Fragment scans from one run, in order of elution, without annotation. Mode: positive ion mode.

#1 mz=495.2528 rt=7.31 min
85.912	34
101.062	38
109.097	33
175.143	44
200.169	36
207.039	65
385.143	40
439.191	67
441.146	34
441.201	53
457.392	37
479.394	70
493.337	97
495.254	999

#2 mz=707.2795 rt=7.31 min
241.154	40
244.094	37
337.107	43
365.133	999
366.138	366
387.255	37
391.266	41
489.284	52
495.248	67
496.254	51
614.378	37
691.497	46
705.467	87
705.519	85

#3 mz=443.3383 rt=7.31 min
127.104	77
145.096	90
169.104	70
197.102	79
233.090	83
287.106	74
389.179	108
425.358	112
427.262	102
427.338	108
441.266	143
441.331	285
441.491	89
443.335	999

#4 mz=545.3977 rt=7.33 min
115.070	78
161.092	106
201.162	91
231.063	86
233.077	148
235.074	90
269.134	91
337.016	83
337.106	633
338.066	131
338.108	141
339.069	86
359.228	82
545.405	999

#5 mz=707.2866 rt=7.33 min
193.104	38
243.089	48
337.105	79
365.135	999
366.136	313
367.101	48
383.287	47
486.273	37
495.251	38
496.274	43
524.411	52
704.473	57
705.366	54
705.447	134

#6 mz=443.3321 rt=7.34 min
83.084	633
109.103	678
179.076	616
187.105	598
213.114	571
233.044	776
233.079	838
260.041	714
283.199	624
315.099	589
333.104	865
425.339	838
425.378	624
441.330	999

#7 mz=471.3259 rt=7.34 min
185.004	115
203.014	103
203.156	80
212.993	105
259.074	71
261.089	190
262.123	74
287.067	76
315.134	127
327.291	81
455.381	75
469.324	158
469.356	140
471.330	999

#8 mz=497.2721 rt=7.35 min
123.113	174
173.118	164
180.032	167
225.102	177
235.016	167
261.102	614
262.117	203
283.163	159
311.266	192
365.196	362
366.206	213
385.124	216
441.190	494
495.255	999

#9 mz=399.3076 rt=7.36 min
97.092	119
100.082	116
106.078	111
121.067	89
139.083	104
167.106	131
250.221	109
311.177	81
361.302	106
361.382	133
397.242	138
397.335	328
397.373	174
399.312	999

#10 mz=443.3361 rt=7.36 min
123.117	106
197.145	104
203.166	106
233.078	139
259.034	133
297.269	106
315.243	128
329.213	129
389.072	130
405.319	103
425.326	173
441.325	315
441.368	142
443.334	999

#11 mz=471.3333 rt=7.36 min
154.126	103
199.111	98
202.990	107
203.017	122
213.073	94
233.041	97
233.070	126
257.198	103
261.108	271
343.135	97
399.217	135
453.333	130
469.329	143
471.331	999

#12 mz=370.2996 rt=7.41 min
95.051	471
124.091	229
148.060	201
190.142	188
190.176	258
213.103	242
225.120	205
230.188	266
283.027	168
313.224	184
337.300	201
351.276	246
368.338	274
370.301	999

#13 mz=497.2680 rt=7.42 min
85.105	373
97.098	326
109.097	473
141.117	394
207.120	326
225.148	326
233.082	326
261.102	921
261.164	321
276.163	305
294.042	352
441.224	999
495.271	431
495.335	631

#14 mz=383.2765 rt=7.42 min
111.102	116
121.099	94
123.108	120
131.086	120
134.103	105
149.135	151
159.121	140
229.051	144
285.213	83
311.147	94
311.266	83
341.095	90
367.340	269
383.275	999

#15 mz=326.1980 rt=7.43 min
186.235	818
189.095	506
210.157	766
212.986	636
247.246	675
251.078	623
265.231	727
267.249	480
269.137	545
273.244	999
293.168	428
307.230	597
310.322	688
324.263	480

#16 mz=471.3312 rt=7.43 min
161.122	643
189.116	689
193.153	585
231.047	746
233.070	907
251.238	597
261.110	919
262.112	689
327.195	734
430.394	712
451.306	999
453.350	746
469.209	689
469.282	872

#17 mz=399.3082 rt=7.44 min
99.086	142
101.096	87
129.100	78
203.187	75
229.180	74
261.197	90
272.165	77
277.212	89
289.208	93
378.267	74
379.217	77
397.246	83
397.289	148
399.309	999

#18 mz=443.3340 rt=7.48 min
95.083	523
121.101	536
157.013	502
161.124	516
167.145	655
175.135	549
185.007	933
203.010	655
405.215	509
409.351	529
425.350	608
441.304	999
441.356	542
441.387	708

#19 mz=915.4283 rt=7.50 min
179.066	58
259.038	88
315.077	48
315.102	91
369.100	29
471.181	50
499.229	36
501.252	27
527.218	65
545.258	22
601.092	23
601.309	999
602.308	296
603.317	103

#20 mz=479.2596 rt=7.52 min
149.101	77
189.126	82
191.185	106
199.031	107
215.177	112
245.128	91
299.234	88
324.074	82
423.185	146
423.205	158
441.341	91
459.324	88
460.340	82
479.257	999

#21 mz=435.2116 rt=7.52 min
107.085	196
143.100	182
201.158	292
237.115	258
247.217	209
277.219	405
321.130	182
327.293	275
334.294	168
353.250	168
400.320	155
415.350	192
417.297	199
435.216	999

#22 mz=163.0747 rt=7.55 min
105.032	214
105.854	30
163.078	999

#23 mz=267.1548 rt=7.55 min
98.978	99
125.094	138
137.011	103
163.107	112
164.983	64
165.124	92
199.131	105
249.119	239
267.156	999

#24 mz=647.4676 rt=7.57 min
93.069	22
177.104	20
209.133	21
221.109	22
239.018	22
281.117	22
303.283	21
337.104	229
365.122	26
379.239	21
644.484	23
645.359	24
645.423	37
647.468	999

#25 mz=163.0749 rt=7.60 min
105.035	627
106.034	167
150.963	255
163.072	999

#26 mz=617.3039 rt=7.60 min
179.052	57
179.072	76
202.974	52
259.027	143
269.136	137
270.139	47
315.096	212
389.170	97
487.164	49
516.249	58
543.224	41
562.255	48
615.435	106
617.304	999

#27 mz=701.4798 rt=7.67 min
109.058	100
171.143	78
184.078	88
259.163	96
315.284	71
325.146	89
450.333	73
451.160	73
527.359	108
546.356	73
687.474	79
699.462	148
699.499	75
701.485	999

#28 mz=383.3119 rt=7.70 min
98.017	11
107.963	13
171.123	13
173.084	10
203.169	10
222.277	12
239.183	13
320.230	10
321.316	10
331.161	11
345.241	10
366.330	16
366.370	13
383.309	999

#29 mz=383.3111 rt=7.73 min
150.136	41
187.149	39
191.000	36
232.127	39
240.192	33
242.159	47
247.243	39
255.161	35
338.340	57
339.138	47
339.343	46
381.142	50
381.309	72
383.312	999

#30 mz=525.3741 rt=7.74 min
111.087	25
207.104	27
212.093	25
239.048	20
273.129	25
277.111	19
323.275	22
369.172	24
371.216	24
407.264	24
425.247	26
523.290	33
523.365	137
525.370	999

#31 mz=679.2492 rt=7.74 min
113.975	64
114.859	58
221.152	69
337.096	320
338.107	189
365.136	999
366.125	210
393.361	82
399.316	83
401.286	78
675.445	60
677.327	113
677.417	78
677.451	74

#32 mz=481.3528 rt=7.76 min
108.088	26
151.088	30
161.123	34
177.122	30
179.095	26
241.102	28
277.063	29
291.180	27
301.155	29
338.190	26
465.361	34
479.273	29
479.317	74
481.347	999

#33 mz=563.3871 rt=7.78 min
123.045	105
207.095	177
207.134	999
208.098	156
249.145	136
251.117	258
261.110	157
265.251	114
267.158	563
283.261	195
298.135	504
411.344	114
561.378	126
563.387	417

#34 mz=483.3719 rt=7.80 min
133.081	35
141.091	28
171.097	38
189.113	120
227.125	28
249.116	29
273.187	27
399.276	25
445.384	38
464.382	32
465.381	35
481.364	145
481.416	28
483.369	999

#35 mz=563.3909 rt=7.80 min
207.108	359
207.133	999
249.140	183
251.130	308
267.155	364
298.137	150
299.137	113
325.197	253
326.222	111
337.233	103
395.331	103
409.259	105
411.371	108
563.391	606

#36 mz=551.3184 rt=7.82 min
89.055	63
125.084	69
149.096	61
209.118	73
251.098	68
337.097	77
337.122	64
477.238	75
478.252	104
495.239	114
549.317	83
549.354	80
549.399	116
551.314	999

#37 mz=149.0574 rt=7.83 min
104.990	155
105.033	261
149.058	999

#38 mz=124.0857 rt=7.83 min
123.031	85
124.067	236
124.087	999

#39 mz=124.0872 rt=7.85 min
98.959	125
124.088	999

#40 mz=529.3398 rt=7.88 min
181.117	400
182.953	480
189.107	400
227.121	533
251.040	999
269.078	433
325.130	673
337.094	386
340.302	473
360.334	400
509.322	533
509.378	873
509.923	380
529.347	473

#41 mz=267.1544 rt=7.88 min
207.209	97
267.158	999

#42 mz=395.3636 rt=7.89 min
105.040	476
111.118	999
131.084	532
139.156	569
165.115	532
173.133	999
175.121	523
199.137	542
201.165	579
255.221	681
261.256	626
295.240	532
325.190	775
393.295	532

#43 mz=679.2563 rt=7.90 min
100.088	57
117.094	61
249.181	83
277.210	57
291.224	65
337.047	60
337.098	622
338.100	72
365.082	228
365.137	999
366.126	185
676.431	79
677.387	114
677.430	118

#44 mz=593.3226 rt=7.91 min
81.031	414
149.088	562
159.068	481
165.156	422
169.096	570
249.172	659
257.105	444
312.269	407
337.108	459
367.226	585
551.289	451
591.297	473
591.333	999
591.431	710

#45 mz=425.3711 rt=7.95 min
95.077	218
161.132	268
163.149	255
177.170	257
180.988	235
185.136	233
229.200	270
237.054	337
243.209	183
269.218	218
299.274	292
407.356	331
408.379	202
425.370	999

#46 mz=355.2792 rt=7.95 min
99.084	153
101.034	238
241.219	191
245.165	72
295.221	98
331.308	119
355.279	999

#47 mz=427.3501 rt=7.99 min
93.069	236
109.091	256
121.100	279
125.067	232
127.109	248
149.129	267
151.139	252
192.073	240
218.200	260
269.231	252
271.201	248
425.265	232
425.334	252
427.353	999

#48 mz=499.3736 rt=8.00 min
142.135	202
165.019	295
181.087	199
209.116	202
257.028	359
261.106	381
311.241	218
369.144	307
399.280	307
439.332	237
479.350	227
497.345	310
497.374	445
499.368	999

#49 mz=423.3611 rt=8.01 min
99.066	170
133.104	179
180.989	356
203.186	264
255.211	194
257.226	206
293.102	238
307.229	170
349.182	269
405.303	211
405.344	158
407.362	204
421.340	189
423.358	999

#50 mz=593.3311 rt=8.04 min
175.117	149
269.235	144
277.171	127
293.214	236
305.249	129
313.234	107
421.364	174
435.346	122
464.203	107
513.441	176
552.393	119
591.395	132
591.464	181
593.334	999

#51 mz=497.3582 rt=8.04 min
107.081	915
180.984	506
183.109	626
190.972	746
231.146	999
257.110	854
279.195	638
311.079	638
335.302	734
381.273	662
382.296	674
439.369	662
477.386	553
480.348	782

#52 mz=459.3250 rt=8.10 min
83.067	146
95.079	131
121.095	154
175.097	131
175.142	118
229.146	148
235.161	163
397.342	171
422.362	135
424.334	114
439.367	361
442.371	129
457.350	239
459.323	999

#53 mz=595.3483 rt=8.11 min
156.104	54
185.167	50
195.099	54
279.193	51
300.277	56
465.207	53
468.372	55
487.358	88
519.292	54
539.286	223
540.299	51
593.435	108
593.498	60
595.345	999

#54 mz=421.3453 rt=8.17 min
95.086	541
151.151	500
159.116	999
161.134	691
177.166	750
187.154	558
203.187	799
229.199	633
237.051	783
243.208	575
269.199	766
269.232	699
281.227	508
295.220	575

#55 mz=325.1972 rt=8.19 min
107.063	60
109.103	66
119.086	59
256.270	17
267.271	57
268.274	72
269.117	65
270.139	97
281.195	11
285.276	147
288.184	20
290.353	13
303.259	16
325.197	999

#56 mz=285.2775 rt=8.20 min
85.072	72
89.056	103
101.044	82
114.142	114
201.167	65
217.209	88
223.213	89
229.223	119
285.273	999

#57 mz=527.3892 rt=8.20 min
111.118	178
173.076	172
182.002	276
201.173	172
209.119	182
233.223	156
245.133	224
424.318	188
466.385	188
485.398	156
511.378	165
525.307	191
525.414	159
527.396	999

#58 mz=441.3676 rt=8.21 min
173.138	92
175.146	98
189.168	210
191.172	112
201.157	102
211.156	97
217.187	109
223.171	180
245.158	88
269.235	129
423.371	162
439.325	122
439.359	290
441.366	999

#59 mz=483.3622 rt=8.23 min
111.071	171
124.990	146
143.057	335
164.080	210
183.101	200
267.257	207
297.249	207
315.145	182
327.266	250
327.295	146
466.356	189
481.321	400
481.374	999
483.366	632

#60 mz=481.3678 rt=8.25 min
87.047	209
95.082	238
109.070	234
135.071	259
163.104	322
179.108	184
199.036	268
203.144	222
352.055	188
361.165	188
478.300	309
479.293	460
479.339	589
481.362	999

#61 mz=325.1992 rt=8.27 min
119.080	53
125.096	65
145.054	102
146.050	83
169.095	53
170.096	67
199.135	49
285.269	39
291.195	44
306.251	57
323.184	18
323.301	55
323.320	62
325.198	999

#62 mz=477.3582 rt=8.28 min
95.055	190
137.133	170
177.176	143
220.019	196
241.174	175
263.222	161
269.210	161
295.251	193
327.756	146
415.347	190
440.350	193
457.368	164
475.355	250
477.361	999

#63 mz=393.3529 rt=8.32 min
81.070	188
83.082	203
97.101	150
105.070	114
131.086	108
133.105	149
139.154	144
145.073	123
159.121	134
202.172	113
309.249	170
333.284	162
377.295	113
393.350	999

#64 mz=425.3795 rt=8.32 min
95.085	564
97.067	623
107.081	699
175.146	823
179.174	646
191.181	770
203.169	611
205.196	835
217.195	541
231.205	999
243.216	729
329.271	541
423.254	629
423.360	970

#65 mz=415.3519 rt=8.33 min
125.128	104
134.105	123
137.140	129
156.090	133
171.118	135
177.128	114
229.151	106
237.166	122
261.250	108
262.272	139
397.328	259
397.379	141
400.340	108
415.349	999

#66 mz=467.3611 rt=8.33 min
133.084	350
158.160	225
292.178	256
297.222	303
311.260	429
331.099	330
384.013	230
391.319	251
428.245	272
429.332	230
465.175	230
465.318	816
465.346	999
465.386	622

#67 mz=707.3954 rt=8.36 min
115.077	559
117.094	453
157.116	266
175.133	999
233.172	473
291.216	322
292.216	338
295.117	269
365.132	956
366.131	522
367.268	664
425.296	335
705.451	319
705.531	332

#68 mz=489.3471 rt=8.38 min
95.086	115
177.159	67
181.085	109
233.116	439
234.125	132
235.130	117
241.247	71
281.976	86
434.991	77
451.352	69
457.312	75
486.389	100
487.343	303
489.345	999

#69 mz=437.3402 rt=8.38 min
121.099	741
153.093	412
163.107	536
167.038	659
188.131	494
206.179	999
227.146	556
231.138	505
247.246	598
323.234	453
349.103	443
404.316	422
421.346	731
435.312	906

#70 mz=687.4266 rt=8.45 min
179.031	232
207.031	174
223.020	154
225.044	220
251.019	289
269.025	228
297.023	999
298.022	205
315.034	524
371.090	178
427.155	496
483.189	145
483.220	292
613.358	349

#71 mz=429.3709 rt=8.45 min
95.085	140
97.106	149
109.103	175
119.067	126
159.122	131
172.127	135
173.133	131
177.120	145
265.214	126
271.203	128
409.354	131
411.347	397
427.005	168
427.341	999

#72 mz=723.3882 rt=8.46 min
333.046	67
337.165	54
365.190	40
499.155	51
521.269	74
555.200	94
611.252	84
612.253	40
667.326	102
668.335	47
721.400	89
721.457	46
721.513	99
723.386	999

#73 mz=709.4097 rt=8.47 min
81.034	101
175.124	105
227.124	98
237.120	150
259.016	98
293.210	99
365.136	174
366.138	114
505.290	105
533.246	108
689.500	140
707.397	631
707.478	661
709.404	999

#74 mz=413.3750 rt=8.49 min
94.071	176
105.075	164
109.092	188
179.152	203
185.104	182
232.207	173
240.186	242
245.197	188
247.217	200
395.345	472
411.312	406
411.352	194
411.383	221
413.372	999

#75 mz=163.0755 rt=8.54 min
91.056	58
105.034	285
163.078	999

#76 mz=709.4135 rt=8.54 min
165.086	211
171.098	204
177.152	242
277.157	214
290.188	200
313.218	259
365.131	999
393.297	290
558.415	256
707.348	277
707.400	498
707.480	460
707.563	266
709.411	574

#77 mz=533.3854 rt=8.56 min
97.103	708
125.071	436
171.081	737
181.117	795
229.129	436
260.238	485
283.187	475
294.111	446
313.153	436
382.323	446
407.234	611
507.247	504
531.321	465
531.364	999

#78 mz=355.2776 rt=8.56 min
159.112	651
167.172	378
197.083	424
284.246	999
331.285	182
337.115	742
337.302	530
339.338	832
353.229	908

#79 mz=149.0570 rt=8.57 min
105.030	999

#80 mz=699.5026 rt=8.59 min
89.064	185
117.097	218
227.129	658
292.984	156
397.146	156
397.221	807
398.219	265
415.228	999
416.237	291
511.397	495
681.488	383
682.426	161
682.494	234
696.517	166

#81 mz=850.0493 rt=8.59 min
109.104	285
177.112	289
201.114	277
340.923	337
495.352	277
506.412	277
533.372	999
534.410	285
684.577	281
688.661	305
808.018	867
808.930	317
808.996	297
850.046	405

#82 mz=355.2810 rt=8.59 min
107.043	807
139.152	662
147.088	903
201.163	999
222.060	674
241.199	614
285.223	577
295.200	734
340.232	577
353.249	602

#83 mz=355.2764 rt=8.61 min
173.126	67
289.768	32
341.251	37
355.281	999

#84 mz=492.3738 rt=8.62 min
82.064	227
190.115	248
193.124	227
209.121	264
329.290	235
377.296	223
389.162	289
429.361	281
451.358	999
452.360	487
452.391	256
464.353	310
469.371	371
470.385	326

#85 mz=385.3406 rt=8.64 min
285.238	372
296.299	656
326.284	343
326.345	421
338.211	646
339.246	274
343.747	117
365.330	617
367.322	333
383.149	196
383.297	333
383.340	245
385.337	999

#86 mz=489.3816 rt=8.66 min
162.149	184
180.089	150
189.125	126
219.121	126
224.187	147
233.148	255
241.217	192
321.322	137
325.276	134
354.262	160
459.396	113
486.372	152
487.358	518
489.375	999

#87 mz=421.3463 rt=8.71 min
95.088	49
153.001	48
159.117	57
173.137	68
174.137	49
175.106	50
180.986	142
191.181	64
199.149	105
217.123	123
217.155	418
218.158	96
231.173	70
421.341	999

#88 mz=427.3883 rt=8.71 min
95.083	431
109.104	368
125.131	334
149.130	313
163.148	259
177.167	334
189.161	257
190.153	262
205.191	266
217.189	397
231.207	271
409.385	318
411.365	248
427.386	999

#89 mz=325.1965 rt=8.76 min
219.166	62
261.887	40
323.165	57
323.196	41
325.197	999

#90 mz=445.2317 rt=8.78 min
109.099	445
132.092	316
204.971	331
235.183	342
249.239	373
299.081	269
302.229	285
357.295	321
371.295	269
407.436	316
409.452	311
425.328	300
443.302	471
443.333	999

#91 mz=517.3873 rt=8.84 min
205.103	84
221.165	79
232.105	107
233.115	999
234.114	106
235.089	79
235.131	347
236.129	169
248.159	79
283.063	88
317.212	88
423.462	79
498.400	79
515.409	124

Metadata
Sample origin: Homo sapiens
Instrument: maXis
Extract: 80% methanol
Method: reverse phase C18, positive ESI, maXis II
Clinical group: deceased
Treatment: decomposition of donor body outdoors
Material: skin swab
Study: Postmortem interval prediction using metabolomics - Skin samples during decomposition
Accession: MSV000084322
